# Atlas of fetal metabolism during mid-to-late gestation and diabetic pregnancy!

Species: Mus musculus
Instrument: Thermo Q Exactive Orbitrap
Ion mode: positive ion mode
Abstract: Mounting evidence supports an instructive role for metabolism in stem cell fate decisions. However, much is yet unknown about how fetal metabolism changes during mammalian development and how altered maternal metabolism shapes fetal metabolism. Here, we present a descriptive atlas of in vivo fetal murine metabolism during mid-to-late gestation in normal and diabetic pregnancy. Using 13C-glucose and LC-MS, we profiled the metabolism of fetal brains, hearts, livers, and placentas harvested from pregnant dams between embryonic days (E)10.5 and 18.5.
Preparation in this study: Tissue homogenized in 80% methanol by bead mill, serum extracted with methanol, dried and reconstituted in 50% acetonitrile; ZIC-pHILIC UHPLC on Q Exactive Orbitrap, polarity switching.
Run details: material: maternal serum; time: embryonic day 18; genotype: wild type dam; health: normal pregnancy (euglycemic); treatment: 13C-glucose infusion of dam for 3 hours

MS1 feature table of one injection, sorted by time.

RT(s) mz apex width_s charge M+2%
877 257.152 3.3e4 162 - -
877 212.010 3.2e4 35 - -
877 284.196 1.5e4 190 - -
877 212.108 1.1e4 193 - -
877 354.034 8.5e3 190 - -
877 274.175 7.7e3 67 - -
877 142.122 6.9e3 193 - -
877 201.112 6.3e3 193 - -
877 135.080 6.1e3 189 - -
877 118.100 5.9e3 161 - -
877 195.977 5.7e3 144 - -
877 212.069 5.7e3 21 - -
877 91.054 5.5e3 81 - -
877 104.082 5.5e3 102 - -
877 379.898 5.3e3 81 - -
877 242.157 4.2e3 35 - -
877 330.201 4.0e3 32 - -
881 212.129 3.9e4 116 - -
881 220.924 2.7e4 197 - -
881 331.943 9.0e3 137 - -
881 215.163 8.3e3 214 - -
881 148.096 6.9e3 207 - -
881 278.902 6.5e3 155 - -
881 251.054 4.6e3 31 - -
884 195.087 1.7e4 250 - -
884 190.143 6.3e3 172 - -
887 212.052 1.1e4 200 - -
887 157.097 8.5e3 220 - -
887 355.943 6.3e3 123 - -
887 153.090 6.2e3 196 - -
887 150.026 4.8e3 77 - -
887 138.055 4.4e3 84 - -
891 373.943 2.4e4 102 - -
891 370.980 2.4e4 137 - -
891 432.886 1.3e4 130 - -
891 294.024 1.1e4 123 - -
891 173.116 8.2e3 203 - -
891 427.930 7.1e3 105 - -
891 275.942 6.2e3 88 - -
891 447.924 5.0e3 70 - -
891 232.118 4.3e3 28 - -
894 193.094 8.3e4 123 - -
894 251.977 2.8e4 148 - -
894 256.982 1.3e4 151 - -
894 212.074 1.2e4 36 - -
894 313.954 1.0e4 116 - -
894 390.876 7.4e3 105 - -
894 541.041 6.5e3 84 - -
894 450.009 6.4e3 105 - -
894 394.967 6.3e3 63 - -
894 376.936 6.1e3 116 - -
894 377.924 5.9e3 87 - -
894 335.943 5.4e3 81 - -
894 412.886 4.9e3 56 - -
894 187.132 4.2e3 42 - -
898 308.998 7.1e3 98 - -
898 202.143 7.0e3 200 - -
898 215.102 4.3e3 42 - -
901 212.105 2.7e4 42 - -
901 251.992 5.2e3 63 - -
901 253.966 4.9e3 56 - -
901 275.955 4.7e3 21 - -
901 220.177 4.1e3 24 - -
905 346.980 4.7e4 112 - -
905 198.000 4.2e4 151 - -
905 347.965 6.2e3 77 - -
909 311.944 1.4e4 112 - -
909 414.875 6.5e3 84 - -
909 157.085 6.3e3 165 - -
909 436.857 5.8e3 70 - -
909 390.011 5.0e3 67 - -
909 171.053 4.0e3 28 - -
912 212.013 3.4e4 53 - -
912 257.966 1.0e4 137 - -
912 194.098 6.8e3 109 - -
912 367.910 6.2e3 95 - -
912 289.933 6.0e3 84 - -
915 351.936 5.6e4 123 1 -
915 274.993 4.2e4 123 - -
915 250.993 4.2e4 123 - -
915 378.899 3.1e4 119 - -
915 352.919 7.7e3 119 - -
915 156.002 7.1e3 95 - -
915 200.128 6.2e3 203 - -
915 180.002 5.9e3 77 - -
915 298.958 5.4e3 67 - -
915 572.824 5.3e3 49 - -
915 471.881 4.9e3 49 - -
915 161.092 4.7e3 116 - -
919 197.016 8.5e4 148 - -
919 209.068 4.4e4 112 - -
919 452.879 2.5e4 116 1 -
919 233.967 2.2e4 126 - -
919 277.956 1.7e4 123 - -
919 269.004 1.6e4 105 - -
919 454.867 1.3e4 112 - -
919 221.016 1.2e4 137 - -
919 545.996 1.1e4 112 - -
919 419.891 6.9e3 109 - -
919 223.979 6.5e3 144 - -
919 334.960 6.0e3 81 - -
919 552.833 5.3e3 45 - -
919 229.154 5.2e3 116 - -
922 375.936 3.7e4 144 - -
922 173.016 1.8e4 133 - -
922 280.982 1.0e4 126 - -
922 275.977 1.0e4 130 - -
922 434.865 8.1e3 116 - -
922 347.980 6.9e3 112 - -
922 235.977 6.4e3 102 - -
922 162.112 6.1e3 203 - -
922 316.990 6.1e3 98 - -
922 313.932 5.9e3 88 - -
922 348.977 5.4e3 56 - -
922 149.059 4.9e3 52 - -
922 468.852 4.2e3 32 - -
926 352.970 9.7e3 109 - -
926 155.990 6.8e3 119 - -
926 95.061 5.4e3 137 - -
926 203.071 5.4e3 45 - -
926 198.123 4.7e3 39 - -
929 274.943 2.4e4 126 - -
929 240.047 1.0e4 144 - -
929 538.837 8.6e3 102 - -
929 198.016 4.4e3 31 - -
933 212.086 3.5e4 210 - -
933 174.000 2.1e4 137 - -
933 203.052 1.4e4 133 - -
933 216.047 1.2e4 123 - -
933 199.979 9.2e3 126 - -
933 218.935 8.5e3 186 - -
933 496.868 6.4e3 84 - -
933 84.045 4.5e3 35 - -
936 273.959 6.9e4 123 - -
936 297.959 4.9e4 130 - -
936 374.902 4.7e4 115 1 -
936 180.903 1.0e4 193 - -
936 144.043 6.8e3 122 - -
936 299.956 5.4e3 102 - -
936 129.066 5.0e3 63 - -
936 356.888 4.6e3 67 - -
936 242.157 4.0e3 21 - -
940 162.070 1.3e4 150 - -
940 178.968 9.8e3 73 - -
940 212.070 7.4e3 67 - -
940 102.013 6.2e3 143 - -
940 151.086 4.4e3 21 - -
940 360.901 4.2e3 32 - -
940 585.988 4.0e3 28 - -
943 202.068 3.4e4 126 - -
943 195.982 3.3e4 102 - -
943 196.966 1.2e4 119 - -
943 212.074 1.0e4 21 - -
943 212.116 7.5e3 32 - -
943 208.088 7.5e3 122 - -
943 462.881 6.7e3 70 - -
943 212.111 6.5e3 25 - -
943 127.075 4.2e3 38 - -
947 143.039 1.5e5 164 - -
947 300.922 1.6e4 105 - -
947 384.904 1.2e4 63 - -
950 119.039 7.5e4 143 - -
950 219.982 4.5e4 119 - -
950 296.925 4.4e4 73 - -
950 418.891 4.2e4 115 - -
950 212.126 3.2e4 45 - -
950 126.052 2.2e4 80 - -
950 212.105 2.2e4 45 - -
950 438.839 1.7e4 95 - -
950 536.861 1.4e4 91 - -
950 458.884 1.2e4 56 - -
950 242.906 1.2e4 126 - -
950 142.026 1.1e4 63 - -
950 522.821 9.2e3 42 - -
950 140.959 9.2e3 189 - -
950 544.802 8.4e3 39 - -
950 476.850 8.2e3 112 - -
950 222.945 8.1e3 123 - -
950 164.920 7.4e3 70 - -
950 173.128 7.1e3 207 - -
950 258.979 6.7e3 123 - -
950 272.032 6.4e3 81 - -
950 400.855 6.2e3 25 - -
950 278.927 5.9e3 32 - -
950 165.113 5.5e3 52 - -
950 216.122 5.3e3 39 - -
950 284.294 5.2e3 155 - -
950 398.872 5.1e3 18 - -
950 344.891 4.9e3 39 - -
950 376.890 4.7e3 42 - -
954 164.930 7.4e4 105 - -
954 250.050 7.3e4 133 1 -
954 422.863 2.3e4 56 - -
954 378.873 1.6e4 52 - -
954 159.995 1.4e4 56 - -
954 120.023 1.2e4 140 - -
954 158.165 8.5e3 59 - -
954 122.060 8.1e3 207 - -
954 240.917 7.8e3 98 - -
954 218.042 5.7e3 63 - -
